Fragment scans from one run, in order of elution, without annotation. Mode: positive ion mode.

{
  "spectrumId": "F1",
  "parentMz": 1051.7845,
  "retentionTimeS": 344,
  "peaks": [[911.223, 101], [885.560, 81], [829.907, 112], [800.991, 87], [795.991, 87], [793.965, 81], [669.966, 87], [632.246, 101], [627.820, 103], [626.773, 123], [581.511, 87], [579.823, 92], [579.147, 106], [540.760, 84], [539.398, 98], [538.406, 363], [537.397, 1000], [510.780, 89], [508.470, 120], [499.209, 103], [494.706, 95], [455.943, 89], [428.120, 103], [414.991, 87], [371.164, 209], [370.217, 81], [369.211, 84], [340.167, 129], [335.135, 81], [311.122, 123], [287.701, 87], [177.015, 120], [142.936, 120], [123.939, 115], [109.986, 117], [107.969, 101]]
}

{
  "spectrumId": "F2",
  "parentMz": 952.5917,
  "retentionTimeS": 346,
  "peaks": [[921.108, 166], [868.063, 132], [854.936, 185], [842.886, 244], [763.756, 137], [720.862, 141], [712.704, 151], [665.676, 117], [638.955, 137], [633.036, 141], [570.869, 195], [561.023, 117], [541.579, 137], [539.409, 181], [538.389, 234], [537.396, 483], [532.828, 171], [529.769, 137], [503.849, 112], [461.087, 161], [438.307, 156], [438.196, 805], [437.200, 1000], [435.195, 181], [406.291, 239], [393.306, 151], [387.913, 122], [359.923, 156], [342.893, 200], [333.930, 259], [317.910, 239], [314.893, 137], [305.917, 156], [298.994, 166], [287.131, 219], [285.077, 185]]
}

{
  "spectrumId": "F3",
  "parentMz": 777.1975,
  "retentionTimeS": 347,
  "peaks": [[733.207, 248], [732.206, 646], [731.204, 687], [714.180, 177], [713.201, 203], [691.756, 134], [570.149, 156], [476.140, 184], [466.150, 373], [465.146, 1000], [454.143, 191], [453.144, 441], [452.127, 158], [449.132, 189], [438.136, 151], [437.161, 175], [435.137, 165], [424.125, 189], [420.131, 167], [402.110, 132], [291.063, 172], [251.071, 392], [240.070, 179], [239.071, 509], [227.085, 215], [223.077, 200], [199.087, 241], [197.070, 262], [187.086, 328], [186.079, 219], [185.068, 241], [171.096, 167], [171.067, 130], [170.060, 243], [161.079, 205], [146.060, 198]]
}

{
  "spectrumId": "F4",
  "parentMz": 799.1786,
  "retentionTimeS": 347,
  "peaks": [[799.186, 1000], [797.530, 222], [797.423, 69], [796.521, 121], [795.542, 70], [724.029, 67], [676.151, 72], [605.291, 67], [538.402, 67], [537.379, 127], [517.142, 90], [515.798, 69], [504.104, 67], [499.014, 92], [485.901, 69], [478.140, 76], [477.138, 107], [477.122, 119], [476.249, 67], [476.133, 427], [475.797, 87], [475.129, 814], [424.680, 72], [356.082, 87], [318.098, 83], [310.831, 83], [301.141, 96], [284.134, 90], [261.045, 69], [250.179, 67], [245.058, 69], [236.014, 101], [197.063, 99], [196.949, 72], [168.041, 96], [128.949, 69]]
}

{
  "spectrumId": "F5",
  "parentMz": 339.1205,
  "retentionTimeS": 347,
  "peaks": [[298.158, 368], [298.076, 552], [297.083, 1000], [253.099, 128], [251.064, 232], [240.734, 104], [240.073, 280], [239.303, 112], [239.064, 512], [238.068, 368], [237.043, 344], [224.252, 96], [211.061, 344], [210.068, 568], [198.973, 216], [197.060, 160], [194.068, 320], [184.034, 328], [183.088, 376], [182.996, 328], [179.052, 296], [177.070, 256], [176.063, 352], [170.059, 264], [166.075, 408], [165.069, 368], [158.939, 184], [153.073, 320], [152.062, 512], [145.995, 232], [140.109, 264], [137.035, 280], [135.986, 408], [107.971, 384], [97.105, 432], [97.076, 264]]
}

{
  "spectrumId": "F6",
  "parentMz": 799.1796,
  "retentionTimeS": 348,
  "peaks": [[799.188, 1000], [797.521, 568], [796.693, 159], [796.556, 220], [795.553, 284], [661.764, 193], [628.184, 144], [612.998, 170], [565.691, 136], [561.778, 144], [537.399, 360], [532.893, 227], [521.145, 167], [520.126, 170], [517.142, 189], [509.090, 186], [477.096, 136], [476.132, 849], [475.233, 167], [475.126, 799], [467.481, 170], [448.056, 170], [389.055, 193], [373.149, 170], [332.165, 205], [331.088, 140], [324.139, 144], [320.057, 167], [319.054, 205], [301.882, 151], [301.056, 148], [283.095, 159], [273.210, 148], [256.062, 151], [196.061, 163], [107.960, 155]]
}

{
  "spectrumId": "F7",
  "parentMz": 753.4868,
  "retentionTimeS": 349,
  "peaks": [[751.081, 456], [740.721, 263], [713.390, 684], [710.358, 596], [622.113, 526], [574.711, 579], [552.275, 351], [541.098, 491], [538.347, 439], [537.788, 193], [537.414, 667], [537.369, 649], [529.833, 351], [524.135, 509], [521.691, 1000], [488.168, 719], [464.783, 158], [464.187, 281], [421.736, 842], [373.888, 895], [366.238, 579], [343.136, 772], [337.010, 561], [296.864, 579], [282.028, 702], [271.197, 825], [256.065, 825], [216.066, 789], [177.110, 789], [158.969, 649]]
}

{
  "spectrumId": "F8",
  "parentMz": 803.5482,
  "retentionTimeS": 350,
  "peaks": [[800.331, 57], [800.213, 87], [747.817, 69], [710.034, 89], [701.100, 52], [657.113, 62], [612.889, 80], [610.757, 49], [583.096, 60], [547.137, 64], [539.455, 49], [539.410, 258], [538.400, 332], [537.752, 44], [537.548, 84], [537.397, 1000], [537.243, 70], [537.022, 74], [534.276, 72], [529.040, 50], [528.985, 44], [525.225, 70], [525.124, 44], [514.827, 62], [491.846, 57], [475.446, 69], [445.452, 54], [437.273, 44], [415.952, 70], [373.891, 50], [347.330, 45], [289.153, 74], [289.039, 49], [242.191, 50], [233.088, 67], [129.984, 55]]
}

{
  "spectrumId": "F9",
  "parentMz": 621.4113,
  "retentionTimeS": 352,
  "peaks": [[621.420, 1000], [616.348, 77], [592.224, 116], [573.156, 110], [556.765, 140], [552.743, 98], [546.849, 95], [537.737, 104], [497.090, 51], [487.213, 95], [440.179, 98], [409.156, 83], [404.964, 113], [393.326, 92], [388.949, 95], [386.233, 158], [384.854, 101], [344.860, 95], [321.083, 134], [306.373, 71], [240.972, 60], [234.948, 119], [184.934, 74], [134.092, 185], [133.981, 122]]
}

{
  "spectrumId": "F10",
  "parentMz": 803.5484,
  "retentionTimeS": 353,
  "peaks": [[733.690, 262], [649.456, 148], [615.212, 175], [577.103, 175], [575.426, 142], [564.162, 180], [556.356, 224], [555.193, 224], [554.363, 191], [551.186, 180], [539.409, 208], [538.394, 164], [537.397, 1000], [536.971, 148], [514.831, 191], [509.777, 142], [476.140, 339], [430.445, 137], [423.045, 158], [406.901, 213], [404.776, 257], [397.259, 208], [374.137, 197], [344.889, 153], [317.079, 219], [316.106, 186], [305.169, 191], [301.131, 153], [295.306, 175], [289.155, 295], [285.837, 142], [251.130, 186], [243.947, 158], [176.065, 202], [140.148, 251], [107.966, 279]]
}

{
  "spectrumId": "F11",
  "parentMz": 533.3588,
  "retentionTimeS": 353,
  "peaks": [[533.363, 1000], [531.392, 52], [531.217, 35], [524.140, 41], [519.920, 44], [518.990, 65], [501.186, 56], [487.337, 46], [472.820, 41], [471.518, 43], [450.993, 47], [447.745, 53], [444.025, 59], [441.437, 43], [434.842, 62], [412.279, 53], [407.086, 61], [397.394, 64], [369.207, 50], [357.116, 43], [353.189, 56], [343.195, 53], [339.848, 38], [334.207, 71], [293.275, 35], [287.131, 37], [284.033, 58], [277.040, 40], [246.869, 53], [220.974, 80], [212.083, 35], [205.021, 38], [196.996, 55], [185.943, 65], [171.180, 69], [143.017, 75]]
}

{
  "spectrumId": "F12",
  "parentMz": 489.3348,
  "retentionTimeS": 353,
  "peaks": [[487.759, 740], [470.546, 640], [456.275, 919], [448.836, 740], [439.140, 560], [438.769, 260], [422.215, 840], [419.173, 680], [401.149, 640], [366.169, 620], [365.142, 720], [335.303, 720], [322.161, 1000], [300.197, 880], [300.117, 720], [271.102, 480], [267.308, 460], [267.073, 700], [248.946, 740], [234.900, 800], [222.064, 600], [220.926, 520], [219.158, 660], [210.148, 880], [198.954, 580], [176.896, 260], [161.901, 520], [156.945, 740], [127.074, 960], [119.086, 800]]
}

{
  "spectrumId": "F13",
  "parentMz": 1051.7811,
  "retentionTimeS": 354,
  "peaks": [[1035.240, 43], [911.295, 42], [857.744, 39], [822.151, 42], [706.327, 42], [666.853, 39], [637.945, 38], [593.223, 35], [543.211, 56], [541.334, 36], [540.377, 42], [539.389, 228], [538.401, 410], [537.613, 42], [537.465, 51], [537.393, 1000], [537.087, 36], [536.672, 59], [536.575, 47], [535.477, 41], [508.417, 57], [498.258, 44], [494.113, 55], [455.230, 42], [439.687, 40], [433.963, 41], [422.689, 42], [419.316, 42], [369.196, 40], [321.772, 51], [266.778, 41], [243.025, 39], [226.949, 35], [175.037, 46], [137.021, 63], [107.129, 43]]
}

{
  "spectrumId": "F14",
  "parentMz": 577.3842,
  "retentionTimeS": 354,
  "peaks": [[577.392, 1000], [575.442, 163], [575.236, 194], [534.070, 337], [534.033, 388], [530.750, 286], [477.266, 479], [476.341, 388], [428.750, 255], [425.320, 398], [404.836, 367], [376.841, 326], [372.150, 286], [344.073, 306], [341.273, 541], [321.112, 337], [238.876, 296], [222.958, 326], [216.904, 337], [197.941, 398], [190.929, 367], [174.001, 153], [170.943, 306]]
}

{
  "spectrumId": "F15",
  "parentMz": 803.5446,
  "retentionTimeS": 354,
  "peaks": [[801.498, 749], [701.970, 156], [614.931, 212], [605.095, 129], [598.733, 151], [595.173, 129], [570.463, 190], [566.075, 156], [540.316, 212], [539.395, 168], [538.394, 620], [538.028, 140], [537.844, 173], [537.391, 1000], [531.071, 156], [506.274, 196], [499.970, 168], [476.801, 218], [435.835, 162], [434.013, 140], [401.173, 240], [398.856, 251], [391.824, 229], [391.198, 179], [385.171, 190], [380.222, 212], [368.806, 251], [335.780, 140], [330.890, 145], [320.217, 173], [301.163, 229], [301.087, 229], [292.233, 218], [287.145, 212], [236.158, 179], [216.163, 251]]
}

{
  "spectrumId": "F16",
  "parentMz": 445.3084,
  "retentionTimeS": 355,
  "peaks": [[445.315, 1000], [406.199, 91], [404.008, 57], [401.264, 57], [401.172, 51], [372.911, 59], [369.131, 44], [328.288, 51], [313.955, 56], [311.126, 68], [310.827, 68], [285.007, 57], [273.000, 59], [265.803, 41], [254.841, 69], [225.043, 61], [217.056, 56], [213.258, 71], [187.011, 66], [176.957, 27], [172.932, 62], [164.923, 56], [156.948, 51], [146.058, 66], [96.096, 69]]
}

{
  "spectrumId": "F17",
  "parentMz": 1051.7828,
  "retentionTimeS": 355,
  "peaks": [[794.683, 38], [733.836, 43], [706.015, 42], [705.645, 41], [657.695, 66], [573.319, 38], [563.133, 44], [540.375, 43], [539.397, 184], [538.398, 319], [538.171, 45], [537.734, 39], [537.396, 1000], [536.224, 43], [532.842, 41], [532.222, 48], [518.496, 66], [484.971, 39], [484.559, 56], [463.017, 38], [423.414, 50], [418.070, 61], [416.070, 41], [392.340, 38], [376.973, 39], [317.197, 49], [297.729, 55], [295.183, 37], [292.784, 44], [275.310, 65], [275.164, 41], [263.963, 41], [234.278, 53], [226.961, 47], [129.052, 55], [114.107, 49]]
}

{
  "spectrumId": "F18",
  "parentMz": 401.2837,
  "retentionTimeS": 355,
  "peaks": [[401.287, 1000], [399.309, 78], [398.438, 36], [328.894, 65], [284.345, 80], [284.271, 120], [283.319, 29], [283.262, 314], [273.098, 56], [272.940, 111], [269.251, 91], [257.105, 91], [246.916, 111], [217.091, 87], [205.908, 91], [198.979, 111], [164.982, 78], [103.952, 33], [101.062, 85]]
}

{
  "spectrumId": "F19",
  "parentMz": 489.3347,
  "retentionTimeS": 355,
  "peaks": [[489.340, 1000], [429.249, 175], [421.168, 148], [419.173, 112], [418.831, 179], [401.164, 139], [381.142, 148], [357.161, 161], [355.080, 170], [326.793, 22], [319.324, 117], [305.134, 184], [293.895, 103], [292.920, 135], [245.966, 135], [233.112, 157], [216.857, 152], [177.004, 206], [135.008, 117], [117.068, 184]]
}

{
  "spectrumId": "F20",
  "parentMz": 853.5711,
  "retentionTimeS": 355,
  "peaks": [[853.573, 1000], [821.175, 190], [813.641, 310], [684.770, 228], [680.470, 152], [677.089, 168], [658.946, 201], [583.976, 163], [566.946, 179], [564.054, 174], [558.857, 288], [556.272, 250], [553.076, 255], [551.060, 201], [539.368, 196], [538.157, 168], [537.393, 370], [523.338, 168], [501.110, 212], [497.068, 185], [459.170, 168], [390.804, 147], [385.182, 272], [362.939, 185], [360.895, 147], [340.233, 239], [337.106, 179], [277.209, 212], [254.853, 163], [251.168, 245], [217.103, 234], [167.920, 163], [165.927, 207], [158.965, 245], [134.987, 179], [107.966, 174]]
}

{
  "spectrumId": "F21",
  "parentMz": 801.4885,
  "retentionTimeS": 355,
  "peaks": [[801.494, 1000], [799.448, 214], [798.503, 249], [716.983, 162], [683.328, 220], [620.660, 214], [557.691, 214], [553.389, 214], [552.177, 173], [539.580, 150], [539.187, 173], [538.397, 243], [537.394, 399], [534.350, 237], [528.171, 150], [514.958, 202], [489.267, 202], [475.146, 179], [471.795, 208], [469.105, 179], [417.931, 202], [414.452, 185], [390.863, 220], [389.196, 202], [376.254, 237], [371.168, 168], [357.161, 162], [337.881, 225], [290.222, 156], [289.175, 249], [257.871, 179], [241.154, 162], [231.090, 185], [230.074, 191], [201.259, 168], [133.981, 208]]
}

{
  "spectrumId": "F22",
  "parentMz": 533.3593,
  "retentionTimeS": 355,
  "peaks": [[461.211, 717], [460.404, 528], [451.966, 830], [418.245, 566], [410.369, 660], [407.765, 264], [386.934, 642], [353.848, 453], [342.068, 415], [318.783, 490], [316.821, 1000], [287.134, 377], [276.136, 887], [246.900, 226], [225.990, 887], [189.099, 906], [169.193, 566], [140.139, 679], [135.004, 642], [132.990, 660], [107.966, 566], [104.891, 604]]
}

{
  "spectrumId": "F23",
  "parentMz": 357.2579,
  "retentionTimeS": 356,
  "peaks": [[357.260, 1000], [353.724, 192], [246.131, 284], [233.094, 326], [189.019, 255], [153.028, 347], [130.884, 326], [128.961, 383], [121.029, 262]]
}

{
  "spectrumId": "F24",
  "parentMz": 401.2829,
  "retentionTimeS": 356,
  "peaks": [[401.288, 1000], [399.269, 161], [387.847, 62], [317.214, 125], [306.931, 120], [284.261, 276], [283.266, 495], [260.881, 219], [260.036, 167], [248.243, 203], [224.109, 240], [222.268, 292], [220.140, 344], [202.974, 307], [187.060, 167], [177.139, 208], [122.104, 208], [122.054, 172]]
}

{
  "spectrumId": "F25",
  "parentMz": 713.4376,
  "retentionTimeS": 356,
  "peaks": [[713.445, 1000], [612.047, 84], [591.304, 91], [582.154, 63], [537.385, 59], [537.326, 69], [535.455, 69], [496.984, 59], [480.253, 63], [467.408, 72], [467.115, 70], [464.264, 70], [463.257, 97], [455.837, 61], [434.971, 63], [407.170, 78], [405.141, 74], [391.178, 72], [386.930, 67], [371.183, 86], [365.126, 63], [357.150, 61], [331.164, 65], [315.179, 61], [313.144, 82], [278.223, 76], [275.181, 88], [261.090, 70], [259.116, 86], [241.933, 76], [233.094, 86], [228.125, 78], [199.097, 70], [170.093, 72], [169.080, 112], [100.034, 67]]
}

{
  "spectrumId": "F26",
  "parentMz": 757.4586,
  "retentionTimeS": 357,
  "peaks": [[721.947, 235], [685.363, 284], [671.414, 309], [647.100, 494], [645.350, 432], [630.771, 519], [623.906, 309], [599.755, 420], [584.081, 247], [581.698, 494], [557.949, 457], [537.398, 617], [537.372, 1000], [521.159, 321], [510.842, 543], [495.326, 395], [493.016, 271], [483.132, 259], [479.120, 383], [452.829, 333], [409.201, 556], [408.195, 568], [407.174, 568], [380.839, 432], [372.169, 630], [371.164, 494], [359.199, 358], [358.825, 333], [259.125, 383], [258.021, 296], [244.965, 407], [186.883, 370], [183.020, 383], [164.936, 481], [156.950, 519], [107.962, 407]]
}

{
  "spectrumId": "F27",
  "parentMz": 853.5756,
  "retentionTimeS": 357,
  "peaks": [[850.542, 550], [847.034, 383], [841.633, 400], [809.009, 600], [808.026, 850], [759.252, 850], [752.107, 400], [648.260, 600], [634.751, 817], [627.740, 650], [571.100, 517], [560.133, 684], [545.077, 700], [539.391, 483], [537.388, 1000], [473.815, 733], [472.188, 483], [439.995, 533], [435.265, 667], [427.827, 383], [413.358, 600], [404.168, 383], [394.179, 533], [371.155, 600], [345.189, 433], [343.132, 550], [338.272, 383], [336.214, 733], [326.915, 650], [325.226, 850], [304.978, 433], [266.917, 383], [207.923, 783], [172.035, 633], [156.943, 500], [128.956, 567]]
}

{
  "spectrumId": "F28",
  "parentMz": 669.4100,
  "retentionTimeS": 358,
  "peaks": [[666.401, 568], [648.742, 527], [628.050, 459], [602.102, 541], [583.740, 446], [573.390, 446], [565.236, 581], [537.401, 527], [496.842, 514], [430.706, 514], [421.233, 676], [419.226, 405], [408.163, 405], [407.177, 621], [387.898, 554], [375.976, 514], [375.209, 581], [355.245, 635], [342.038, 689], [331.169, 446], [322.886, 432], [281.163, 581], [271.151, 405], [260.961, 541], [259.129, 473], [256.046, 419], [254.895, 527], [232.083, 527], [230.114, 500], [199.085, 1000], [192.944, 405], [186.092, 635], [155.068, 419], [128.952, 432], [111.047, 446], [107.071, 581]]
}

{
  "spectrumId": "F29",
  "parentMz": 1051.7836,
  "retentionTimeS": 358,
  "peaks": [[1020.315, 45], [943.972, 48], [886.496, 48], [879.730, 48], [877.971, 42], [860.153, 48], [855.978, 52], [824.046, 48], [795.098, 55], [741.669, 63], [623.787, 44], [554.045, 50], [541.385, 69], [541.352, 45], [539.397, 218], [538.399, 385], [537.871, 57], [537.649, 88], [537.463, 47], [537.396, 1000], [537.106, 49], [528.674, 58], [520.360, 47], [505.204, 43], [500.856, 42], [475.693, 63], [443.283, 67], [442.399, 58], [392.904, 57], [369.206, 47], [338.067, 42], [317.807, 44], [288.928, 43], [244.962, 45], [216.920, 59], [193.038, 59]]
}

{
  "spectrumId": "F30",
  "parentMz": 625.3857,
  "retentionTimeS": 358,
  "peaks": [[625.391, 1000], [623.428, 45], [622.495, 40], [622.423, 59], [606.192, 41], [585.612, 46], [558.090, 46], [526.763, 46], [491.277, 41], [461.835, 39], [457.883, 58], [402.789, 40], [395.223, 40], [393.393, 44], [391.187, 86], [375.210, 58], [371.149, 45], [357.142, 45], [340.358, 40], [287.138, 52], [271.233, 45], [271.141, 57], [269.234, 44], [262.110, 52], [245.120, 44], [235.028, 46], [215.090, 47], [208.895, 47], [202.085, 45], [199.086, 66], [188.060, 43], [130.023, 48], [125.056, 40], [121.071, 60], [112.047, 59], [96.053, 54]]
}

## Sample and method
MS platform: maXis
Study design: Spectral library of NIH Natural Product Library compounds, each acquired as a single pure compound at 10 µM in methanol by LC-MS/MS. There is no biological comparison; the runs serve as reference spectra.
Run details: material: natural product library compound MLS001140964; method: Bruker maXis qTOF, positive ESI, C18 reversed phase LC-MS/MS; run type: standard
Project: NIH Natural Products Library
